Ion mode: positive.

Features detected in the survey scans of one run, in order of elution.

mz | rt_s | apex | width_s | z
505.451 | 1065 | 2.3e1 | 5 | -
544.485 | 1065 | 2.1e1 | 4 | -
484.391 | 1065 | 2.1e1 | 10 | -
491.425 | 1065 | 1.8e1 | 4 | -
563.529 | 1066 | 4.6e1 | 3 | -
535.504 | 1066 | 3.8e1 | 6 | -
696.666 | 1066 | 3.3e1 | 6 | -
643.588 | 1066 | 3.1e1 | 4 | -
718.720 | 1066 | 3.0e1 | 5 | -
136.023 | 1066 | 1.3e1 | 7 | -
574.531 | 1066 | 4.8e1 | 6 | -
690.697 | 1066 | 4.8e1 | 3 | -
678.693 | 1066 | 4.4e1 | 6 | -
692.704 | 1066 | 4.0e1 | 4 | -
625.547 | 1066 | 2.7e1 | 5 | -
600.540 | 1067 | 4.6e1 | 8 | -
573.505 | 1067 | 2.9e1 | 2 | -
407.342 | 1067 | 1.4e1 | 2 | -
480.468 | 1067 | 1.2e1 | 4 | -
663.456 | 1067 | 2.9e1 | 4 | -
532.481 | 1067 | 2.8e1 | 4 | -
637.656 | 1068 | 3.5e1 | 3 | -
482.837 | 1069 | 4.8e1 | 2 | -
695.627 | 1069 | 3.0e1 | 4 | -
201.981 | 1070 | 4.3e1 | 2 | -
139.929 | 1070 | 3.9e1 | 2 | -
422.798 | 1070 | 3.8e1 | 2 | -
158.007 | 1070 | 4.2e1 | 9 | -
166.990 | 1070 | 1.3e1 | 4 | -
240.891 | 1071 | 3.8e1 | 5 | -
124.961 | 1071 | 2.7e1 | 8 | -
259.892 | 1071 | 4.6e1 | 10 | -
126.966 | 1071 | 2.9e1 | 3 | -
130.014 | 1071 | 2.2e1 | 8 | -
325.820 | 1072 | 2.5e1 | 4 | -
477.716 | 1072 | 1.0e1 | 5 | -
353.843 | 1072 | 4.2e1 | 5 | -
354.843 | 1072 | 3.5e1 | 3 | -
342.822 | 1072 | 2.1e1 | 5 | -
425.765 | 1073 | 3.8e1 | 3 | -
286.892 | 1073 | 3.0e1 | 4 | -
212.888 | 1073 | 2.1e1 | 5 | -
127.969 | 1073 | 1.7e1 | 4 | -
133.934 | 1073 | 3.7e1 | 5 | -
374.797 | 1073 | 1.4e1 | 3 | -
293.859 | 1074 | 3.6e1 | 4 | -
358.812 | 1074 | 3.9e1 | 4 | -
293.865 | 1074 | 3.2e1 | 4 | -
214.895 | 1074 | 1.8e1 | 3 | -
434.718 | 1074 | 1.7e1 | 3 | -
283.911 | 1075 | 1.7e1 | 6 | -
109.524 | 1075 | 9.1e0 | 8 | -
138.965 | 1075 | 1.1e1 | 5 | -
149.996 | 1075 | 9.9e0 | 4 | -
110.521 | 1076 | 4.0e1 | 11 | -
262.871 | 1076 | 3.2e1 | 4 | -
294.868 | 1076 | 3.0e1 | 7 | -
420.791 | 1076 | 2.9e1 | 4 | -
449.806 | 1076 | 1.5e1 | 4 | -
264.889 | 1076 | 9.6e0 | 5 | -
176.977 | 1077 | 1.9e1 | 7 | -
187.961 | 1077 | 1.7e1 | 4 | -
145.934 | 1077 | 4.4e1 | 12 | -
112.520 | 1077 | 1.4e1 | 4 | -
375.796 | 1077 | 1.3e1 | 5 | -
103.957 | 1077 | 1.0e1 | 4 | -
304.892 | 1078 | 3.8e1 | 5 | -
494.815 | 1078 | 3.7e1 | 5 | -
165.991 | 1078 | 2.7e1 | 5 | -
127.967 | 1078 | 1.6e1 | 7 | -
127.459 | 1078 | 1.6e1 | 15 | -
180.992 | 1078 | 1.5e1 | 7 | -
156.974 | 1078 | 4.7e1 | 15 | -
153.987 | 1078 | 1.8e1 | 3 | -
271.891 | 1078 | 1.7e1 | 5 | -
109.024 | 1078 | 1.7e1 | 10 | -
238.379 | 1078 | 1.4e1 | 3 | -
208.946 | 1078 | 8.7e0 | 8 | -
597.651 | 1079 | 1.5e1 | 4 | -
288.901 | 1079 | 1.4e1 | 4 | -
151.952 | 1079 | 1.2e1 | 7 | -
453.789 | 1079 | 5.0e1 | 11 | -
155.997 | 1079 | 2.1e1 | 4 | -
305.899 | 1079 | 1.6e1 | 3 | -
125.474 | 1079 | 1.1e1 | 6 | -
117.936 | 1080 | 2.5e1 | 7 | -
183.991 | 1080 | 2.2e1 | 6 | -
102.016 | 1080 | 1.4e1 | 5 | -
257.890 | 1080 | 1.3e1 | 6 | -
174.956 | 1080 | 9.1e0 | 5 | -
295.894 | 1080 | 1.5e1 | 6 | -
247.948 | 1080 | 1.0e1 | 4 | -
510.832 | 1080 | 9.1e0 | 7 | -
136.463 | 1081 | 1.5e1 | 11 | -
129.959 | 1081 | 1.4e1 | 4 | -
480.724 | 1081 | 2.9e1 | 15 | -
260.883 | 1082 | 2.6e1 | 10 | -
254.916 | 1082 | 1.0e1 | 4 | -
509.729 | 1082 | 1.6e1 | 4 | -
238.376 | 1083 | 1.5e1 | 3 | -
304.895 | 1083 | 4.4e1 | 8 | -
276.897 | 1083 | 2.7e1 | 9 | -
406.800 | 1083 | 1.7e1 | 3 | -
176.982 | 1084 | 1.1e1 | 5 | -
276.901 | 1084 | 3.8e1 | 10 | -
124.965 | 1084 | 9.1e0 | 5 | -
115.971 | 1085 | 4.3e1 | 15 | 1
184.987 | 1085 | 2.0e1 | 5 | -
145.938 | 1086 | 3.8e1 | 3 | -
256.893 | 1086 | 2.7e1 | 2 | -
259.891 | 1086 | 4.5e1 | 9 | -
361.803 | 1086 | 1.5e1 | 4 | -
235.878 | 1086 | 1.0e1 | 5 | -
238.371 | 1087 | 1.1e1 | 4 | -
173.006 | 1087 | 1.0e1 | 4 | -
108.962 | 1087 | 1.0e1 | 3 | -
259.898 | 1087 | 3.6e1 | 5 | -
247.872 | 1087 | 2.9e1 | 4 | -
187.969 | 1087 | 9.1e0 | 8 | -
151.960 | 1087 | 9.1e0 | 5 | -
129.950 | 1087 | 8.1e0 | 5 | -
303.891 | 1088 | 2.9e1 | 3 | -
131.975 | 1088 | 2.1e1 | 10 | -
286.892 | 1088 | 9.1e0 | 5 | -
143.967 | 1089 | 4.1e1 | 21 | -
143.963 | 1089 | 3.5e1 | 6 | -
293.852 | 1089 | 1.1e1 | 4 | -
165.455 | 1089 | 9.1e0 | 6 | -
140.965 | 1090 | 2.2e1 | 4 | -
285.902 | 1090 | 2.0e1 | 6 | -
247.867 | 1091 | 2.0e1 | 10 | -
291.866 | 1091 | 1.4e1 | 4 | -
277.874 | 1091 | 1.3e1 | 5 | -
144.986 | 1091 | 1.2e1 | 5 | -
149.955 | 1091 | 1.4e1 | 3 | -
247.873 | 1092 | 1.8e1 | 5 | -
406.793 | 1092 | 1.6e1 | 7 | -
183.989 | 1092 | 1.0e1 | 4 | -
263.873 | 1092 | 4.4e1 | 23 | -
193.933 | 1092 | 1.1e1 | 7 | -
244.874 | 1093 | 2.3e1 | 6 | -
140.957 | 1093 | 2.0e1 | 8 | -
165.987 | 1093 | 8.2e0 | 4 | -
117.941 | 1093 | 2.9e1 | 16 | -
318.801 | 1093 | 2.9e1 | 6 | -
112.961 | 1093 | 2.8e1 | 7 | -
256.897 | 1093 | 1.9e1 | 7 | -
218.878 | 1094 | 1.1e1 | 3 | -
480.715 | 1094 | 1.5e1 | 4 | -
481.720 | 1095 | 1.0e1 | 5 | -
108.965 | 1095 | 1.0e1 | 10 | -
305.910 | 1095 | 1.2e1 | 4 | -
115.973 | 1096 | 3.1e1 | 10 | -
235.877 | 1096 | 1.3e1 | 8 | -
305.900 | 1096 | 1.1e1 | 4 | -
276.900 | 1096 | 2.3e1 | 3 | -
156.972 | 1096 | 1.4e1 | 4 | -
131.970 | 1096 | 1.2e1 | 5 | -
143.963 | 1097 | 3.8e1 | 3 | -
509.723 | 1097 | 1.3e1 | 3 | -
147.970 | 1097 | 1.2e1 | 5 | -
145.937 | 1098 | 4.1e1 | 7 | -
112.963 | 1098 | 2.2e1 | 9 | -
276.904 | 1098 | 2.1e1 | 5 | -
248.874 | 1098 | 1.1e1 | 4 | -
158.006 | 1099 | 1.2e1 | 5 | -
242.890 | 1099 | 1.0e1 | 3 | -
154.974 | 1100 | 2.9e1 | 3 | -
102.013 | 1101 | 1.0e1 | 14 | -
144.988 | 1101 | 1.1e1 | 5 | -
304.891 | 1102 | 1.8e1 | 6 | -
130.010 | 1102 | 1.2e1 | 3 | -
131.935 | 1102 | 1.1e1 | 7 | -
118.943 | 1104 | 2.8e1 | 6 | -
111.019 | 1105 | 1.4e1 | 3 | -
140.959 | 1105 | 8.1e0 | 4 | -
235.874 | 1106 | 1.2e1 | 8 | -
184.988 | 1106 | 1.5e1 | 8 | -
131.976 | 1106 | 9.1e0 | 6 | -
163.943 | 1108 | 1.5e1 | 5 | -
193.937 | 1108 | 1.3e1 | 4 | -
145.965 | 1108 | 1.1e1 | 4 | -
118.947 | 1108 | 4.4e1 | 10 | -
135.951 | 1108 | 1.9e1 | 7 | -
102.017 | 1108 | 1.1e1 | 4 | -
263.869 | 1109 | 2.2e1 | 7 | -
145.934 | 1110 | 4.0e1 | 12 | -
287.899 | 1110 | 2.0e1 | 4 | -
139.971 | 1111 | 3.6e1 | 4 | -
143.964 | 1112 | 4.0e1 | 17 | -
453.785 | 1113 | 1.7e1 | 4 | -
158.005 | 1113 | 1.4e1 | 6 | -
363.797 | 1113 | 1.2e1 | 4 | -
145.933 | 1113 | 3.0e1 | 3 | -
146.946 | 1113 | 1.6e1 | 4 | -
276.892 | 1113 | 1.4e1 | 5 | -
137.974 | 1113 | 1.3e1 | 7 | -
111.970 | 1113 | 1.3e1 | 9 | -
140.998 | 1113 | 9.1e0 | 9 | -
114.972 | 1114 | 2.0e1 | 6 | -
